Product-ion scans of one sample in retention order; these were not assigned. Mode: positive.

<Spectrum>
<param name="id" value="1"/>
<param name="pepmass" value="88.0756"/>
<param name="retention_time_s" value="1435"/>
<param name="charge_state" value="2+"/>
<mass>60.0447 70.0652 71.0492 71.0686 72.9981 88.0757 91.6220</mass>
<y>3 32 1 2 3 100 1</y>
</Spectrum>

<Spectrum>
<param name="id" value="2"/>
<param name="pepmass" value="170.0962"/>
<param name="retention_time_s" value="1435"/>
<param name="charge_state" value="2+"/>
<mass>92.0495 93.0573 111.0917 124.0871 170.0965</mass>
<y>9 9 5 1 100</y>
</Spectrum>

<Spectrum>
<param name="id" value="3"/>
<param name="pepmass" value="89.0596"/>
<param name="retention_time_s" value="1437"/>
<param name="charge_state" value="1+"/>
<mass>65.9606 71.0685 72.0444 72.0808 89.0597</mass>
<y>2 4 14 3 100</y>
</Spectrum>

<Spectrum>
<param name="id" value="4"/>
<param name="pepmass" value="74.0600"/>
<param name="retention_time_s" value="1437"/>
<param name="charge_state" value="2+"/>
<mass>56.0498 57.0338 74.0601</mass>
<y>16 16 100</y>
</Spectrum>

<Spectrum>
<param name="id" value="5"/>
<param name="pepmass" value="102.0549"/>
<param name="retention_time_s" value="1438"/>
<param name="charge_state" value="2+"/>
<mass>56.0498 57.0702 58.0735 60.0447 60.0811 74.0601 84.0445 102.0550</mass>
<y>100 11 13 17 13 7 34 23</y>
</Spectrum>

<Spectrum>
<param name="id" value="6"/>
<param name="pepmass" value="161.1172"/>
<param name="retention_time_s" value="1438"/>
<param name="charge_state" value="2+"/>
<mass>57.0702 72.0808 84.0808 87.0441 101.0709 105.0699 118.9675 119.0192 119.0857 119.9677 119.9713 133.0649 133.1013 137.0296 143.0860 154.9648 155.9652</mass>
<y>18 19 11 100 5 13 8 26 20 22 8 42 7 5 5 6 5</y>
</Spectrum>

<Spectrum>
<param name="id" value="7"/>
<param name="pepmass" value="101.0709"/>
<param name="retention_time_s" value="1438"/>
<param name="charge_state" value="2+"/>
<mass>53.0026 55.0546 57.0702 59.0494 59.0607 60.0447 101.0710</mass>
<y>7 27 100 5 23 5 6</y>
</Spectrum>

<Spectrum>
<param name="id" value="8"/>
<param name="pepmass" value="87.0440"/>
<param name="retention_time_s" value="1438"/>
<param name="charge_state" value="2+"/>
<mass>59.0494 59.0607 70.0652 87.0441</mass>
<y>9 8 100 52</y>
</Spectrum>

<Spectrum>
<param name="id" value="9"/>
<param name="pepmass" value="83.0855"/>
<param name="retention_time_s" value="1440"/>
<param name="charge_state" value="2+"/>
<mass>53.0390 55.0546 56.0498 83.0855</mass>
<y>4 100 9 8</y>
</Spectrum>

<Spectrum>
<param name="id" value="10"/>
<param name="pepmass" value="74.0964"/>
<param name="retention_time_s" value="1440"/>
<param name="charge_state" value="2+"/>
<mass>56.0498 57.0338 74.0964</mass>
<y>16 13 100</y>
</Spectrum>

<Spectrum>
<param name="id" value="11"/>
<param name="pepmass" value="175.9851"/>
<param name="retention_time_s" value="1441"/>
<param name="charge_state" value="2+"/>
<mass>60.0559 70.0653 71.0686 75.9454 98.9754 116.9720 117.0740 131.9955 133.9747 134.9587 134.9828 134.9964 151.9854 152.9693 157.9746 170.9798 175.9853 193.9962</mass>
<y>6 7 8 4 13 100 6 32 69 13 6 4 31 48 15 5 47 5</y>
</Spectrum>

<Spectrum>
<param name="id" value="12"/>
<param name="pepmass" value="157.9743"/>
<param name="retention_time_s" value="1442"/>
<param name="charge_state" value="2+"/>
<mass>57.9351 75.9453 93.9559 98.9754 116.9719 131.9955 134.9587 134.9964 152.9692 170.9798 175.9853</mass>
<y>7 4 7 13 100 9 10 5 38 6 5</y>
</Spectrum>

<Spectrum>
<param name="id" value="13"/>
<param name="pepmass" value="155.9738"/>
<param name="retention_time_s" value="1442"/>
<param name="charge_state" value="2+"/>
<mass>70.9579 72.9371 88.9684 90.9477 110.0713 111.9844 129.9951 132.9583 150.9689 155.9742 173.9849</mass>
<y>31 8 13 6 18 37 10 85 100 9 5</y>
</Spectrum>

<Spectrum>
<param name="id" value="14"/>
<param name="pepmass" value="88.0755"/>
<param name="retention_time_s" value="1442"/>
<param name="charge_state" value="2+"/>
<mass>60.0446 70.0652 71.0492 71.0686 72.9981 88.0757</mass>
<y>4 29 1 2 4 100</y>
</Spectrum>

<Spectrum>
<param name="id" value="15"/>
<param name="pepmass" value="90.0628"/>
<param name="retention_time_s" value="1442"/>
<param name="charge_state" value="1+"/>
<mass>54.0355 60.0446 72.0444 72.0809 90.0632 90.0656</mass>
<y>11 14 63 100 99 12</y>
</Spectrum>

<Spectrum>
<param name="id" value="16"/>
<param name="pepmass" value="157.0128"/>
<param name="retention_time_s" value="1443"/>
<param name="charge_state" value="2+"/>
<mass>55.0545 58.0654 68.9972 69.0700 70.0652 70.9580 71.9584 72.9371 79.0542 83.0855 88.9685 93.0699 97.0649 97.1012 98.9841 111.0077 111.0748 111.0804 111.1170 111.9845 112.9845 112.9879 113.1074 121.1010 125.0961 130.9987 132.9584 133.9585 133.9625 139.0026 139.0752 139.1118 139.1229 140.1432 150.9689 151.9696</mass>
<y>20 22 33 24 5 6 12 5 6 22 5 18 28 23 5 100 17 20 6 4 5 15 15 7 5 5 42 17 9 48 22 13 5 33 52 34</y>
</Spectrum>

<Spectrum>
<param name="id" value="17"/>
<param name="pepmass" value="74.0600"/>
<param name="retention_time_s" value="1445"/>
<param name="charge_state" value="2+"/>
<mass>56.0498 57.0338 74.0600</mass>
<y>15 15 100</y>
</Spectrum>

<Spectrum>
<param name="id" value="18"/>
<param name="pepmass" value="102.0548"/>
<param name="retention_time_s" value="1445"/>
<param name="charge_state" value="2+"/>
<mass>56.0498 57.0702 58.0735 60.0447 60.0810 74.0601 84.0444 102.0550</mass>
<y>100 12 15 18 15 8 34 25</y>
</Spectrum>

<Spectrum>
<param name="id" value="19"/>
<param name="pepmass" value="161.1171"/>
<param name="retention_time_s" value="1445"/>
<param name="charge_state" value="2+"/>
<mass>55.0546 57.0701 59.0608 61.0286 72.0808 87.0441 91.6210 91.6235 105.0701 118.9675 119.0192 119.0856 119.9675 133.0651 133.1012 137.0293 138.8934 144.1020 155.9649</mass>
<y>5 17 4 4 23 100 6 11 17 17 30 21 29 52 9 4 4 15 5</y>
</Spectrum>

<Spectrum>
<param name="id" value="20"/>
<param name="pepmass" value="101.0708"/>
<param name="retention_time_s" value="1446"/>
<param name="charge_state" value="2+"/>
<mass>53.0026 55.0546 56.0498 57.0702 59.0494 59.0606 60.0447 101.0710</mass>
<y>7 29 4 100 6 25 5 5</y>
</Spectrum>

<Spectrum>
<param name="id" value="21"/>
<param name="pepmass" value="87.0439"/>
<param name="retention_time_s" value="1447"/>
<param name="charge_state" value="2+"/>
<mass>59.0494 59.0606 70.0652 87.0441</mass>
<y>9 9 100 58</y>
</Spectrum>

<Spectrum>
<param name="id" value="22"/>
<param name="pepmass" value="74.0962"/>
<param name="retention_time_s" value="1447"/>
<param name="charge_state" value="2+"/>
<mass>56.0498 57.0338 74.0964</mass>
<y>15 16 100</y>
</Spectrum>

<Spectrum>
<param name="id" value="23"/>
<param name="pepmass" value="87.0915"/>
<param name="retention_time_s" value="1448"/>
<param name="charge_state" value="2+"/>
<mass>59.0494 59.0607 70.0652 87.0917</mass>
<y>6 6 63 100</y>
</Spectrum>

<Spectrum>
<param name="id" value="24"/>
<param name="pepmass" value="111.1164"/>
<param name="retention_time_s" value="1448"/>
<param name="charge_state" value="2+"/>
<mass>55.0182 55.0546 68.9972 69.0700 70.0652 83.0491 83.0855 91.0542 93.0699</mass>
<y>10 41 42 100 58 5 9 5 13</y>
</Spectrum>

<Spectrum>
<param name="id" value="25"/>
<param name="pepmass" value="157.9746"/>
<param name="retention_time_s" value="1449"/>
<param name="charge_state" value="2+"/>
<mass>57.9351 93.9559 98.9753 116.9719 131.9954 134.9587 134.9965 152.9692 170.9797 175.9852</mass>
<y>8 6 14 100 10 10 6 38 6 5</y>
</Spectrum>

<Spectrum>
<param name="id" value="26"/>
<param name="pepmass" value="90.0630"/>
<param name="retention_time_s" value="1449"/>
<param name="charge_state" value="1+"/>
<mass>60.0446 72.0443 72.0808 90.0631</mass>
<y>20 27 100 64</y>
</Spectrum>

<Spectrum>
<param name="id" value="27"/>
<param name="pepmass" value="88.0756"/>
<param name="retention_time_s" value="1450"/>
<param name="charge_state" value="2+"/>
<mass>56.0497 60.0446 70.0652 71.0491 71.0686 72.9981 88.0757</mass>
<y>1 4 27 1 2 3 100</y>
</Spectrum>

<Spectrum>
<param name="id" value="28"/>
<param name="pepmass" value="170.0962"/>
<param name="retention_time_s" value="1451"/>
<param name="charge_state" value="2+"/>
<mass>70.0652 92.0495 93.0573 111.0917 124.0870 170.0965</mass>
<y>1 7 7 5 3 100</y>
</Spectrum>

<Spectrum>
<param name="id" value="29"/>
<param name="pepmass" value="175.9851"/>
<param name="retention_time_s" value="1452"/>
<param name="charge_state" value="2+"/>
<mass>57.9350 60.0558 70.0652 71.0684 75.9453 93.9558 98.9753 116.9719 117.0738 131.9954 133.9746 134.9585 134.9824 134.9963 151.9852 152.9691 157.9745 170.9797 175.9851 193.9954</mass>
<y>4 7 7 5 4 4 13 100 5 30 74 17 8 5 38 48 11 8 45 6</y>
</Spectrum>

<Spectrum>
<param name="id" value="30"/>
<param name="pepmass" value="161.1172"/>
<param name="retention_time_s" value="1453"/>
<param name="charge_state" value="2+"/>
<mass>57.0701 59.0493 59.0606 60.0446 72.0809 84.0808 87.0441 91.6229 101.0083 105.0699 118.9674 119.0190 119.0856 119.9676 119.9712 133.0647 133.1012 137.0298 143.0812 144.1020 155.9648</mass>
<y>14 6 6 6 28 6 100 15 4 18 16 36 21 21 5 63 19 7 5 8 5</y>
</Spectrum>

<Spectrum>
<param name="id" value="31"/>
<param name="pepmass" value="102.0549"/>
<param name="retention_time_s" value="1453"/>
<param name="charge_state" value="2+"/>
<mass>56.0498 57.0702 58.0735 60.0446 60.0810 74.0601 84.0444 102.0550</mass>
<y>100 11 13 17 15 8 34 20</y>
</Spectrum>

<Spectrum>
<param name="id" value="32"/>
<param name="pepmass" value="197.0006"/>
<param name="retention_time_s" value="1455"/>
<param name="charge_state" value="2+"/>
<mass>55.0545 57.0701 69.0700 71.0492 72.7460 81.0699 91.6221 93.0698 95.0491 95.0855 107.0854 108.3469 109.0649 109.1013 111.9847 113.0820 119.0857 123.0805 123.1168 132.9580 133.1012 137.0824 137.0960 150.9692 151.0752 151.0876 151.1118 154.9417 155.9743 161.1329 172.9523 173.9850 176.9595 179.0926 179.1069 190.9630</mass>
<y>52 53 22 16 15 64 18 19 17 87 17 13 29 86 18 18 29 31 22 19 27 16 100 30 48 14 24 22 19 21 49 25 17 17 31 17</y>
</Spectrum>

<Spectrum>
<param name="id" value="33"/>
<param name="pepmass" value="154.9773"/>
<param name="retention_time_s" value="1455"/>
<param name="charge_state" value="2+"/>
<mass>55.0546 67.0544 69.9610 81.0699 83.0855 95.0491 95.0855 109.0648 109.1012 131.9614 149.9720 167.9826</mass>
<y>6 44 10 11 5 5 6 9 28 81 100 8</y>
</Spectrum>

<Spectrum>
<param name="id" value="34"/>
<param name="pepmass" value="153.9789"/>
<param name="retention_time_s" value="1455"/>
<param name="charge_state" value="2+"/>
<mass>57.6273 60.3650 68.4336 68.9627 70.6293 71.2548 73.7359 76.7003 81.5580 84.8283 94.0651 94.0734 94.9674 97.0648 108.0885 109.9892 111.0916 112.0759 130.9630 137.1075 148.9736 153.9805</mass>
<y>8 9 8 22 7 8 10 9 7 7 10 9 19 13 10 56 11 16 100 9 91 16</y>
</Spectrum>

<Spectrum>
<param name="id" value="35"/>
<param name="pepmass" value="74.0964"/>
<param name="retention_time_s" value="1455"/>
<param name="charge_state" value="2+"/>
<mass>56.0498 57.0338 74.0964</mass>
<y>15 15 100</y>
</Spectrum>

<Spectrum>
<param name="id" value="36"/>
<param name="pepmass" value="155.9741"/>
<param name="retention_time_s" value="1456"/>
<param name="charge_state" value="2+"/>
<mass>58.0654 70.9579 72.9371 88.9684 90.9476 110.0713 111.9844 129.9953 132.9583 150.9689 155.9740</mass>
<y>11 37 9 12 4 36 35 9 100 89 6</y>
</Spectrum>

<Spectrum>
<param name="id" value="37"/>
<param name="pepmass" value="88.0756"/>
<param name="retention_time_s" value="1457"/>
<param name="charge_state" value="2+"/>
<mass>56.0498 60.0446 70.0652 71.0492 72.9981 88.0757</mass>
<y>1 4 25 2 4 100</y>
</Spectrum>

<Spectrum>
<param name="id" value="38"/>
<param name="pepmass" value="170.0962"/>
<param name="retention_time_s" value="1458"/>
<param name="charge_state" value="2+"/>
<mass>70.0652 92.0495 93.0573 110.0682 111.0917 124.0874 163.9771 170.0965</mass>
<y>1 9 7 1 5 2 1 100</y>
</Spectrum>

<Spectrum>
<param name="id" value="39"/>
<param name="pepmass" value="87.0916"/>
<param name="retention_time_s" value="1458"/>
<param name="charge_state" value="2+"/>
<mass>59.0494 59.0607 69.0336 70.0652 87.0917</mass>
<y>6 4 2 58 100</y>
</Spectrum>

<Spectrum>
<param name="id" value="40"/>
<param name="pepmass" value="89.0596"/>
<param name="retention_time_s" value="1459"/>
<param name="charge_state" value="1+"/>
<mass>55.0387 57.9676 58.0290 71.0685 72.0445 72.0807 76.8848 89.0597</mass>
<y>3 3 3 4 6 3 3 100</y>
</Spectrum>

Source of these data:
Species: Mus musculus
Acquired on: Thermo Exactive Plus Orbitrap
Material: bone marrow-derived macrophages
Genotype: wild type
Treatment: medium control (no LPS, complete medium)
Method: HILIC, positive mode
Time: 9 h
Run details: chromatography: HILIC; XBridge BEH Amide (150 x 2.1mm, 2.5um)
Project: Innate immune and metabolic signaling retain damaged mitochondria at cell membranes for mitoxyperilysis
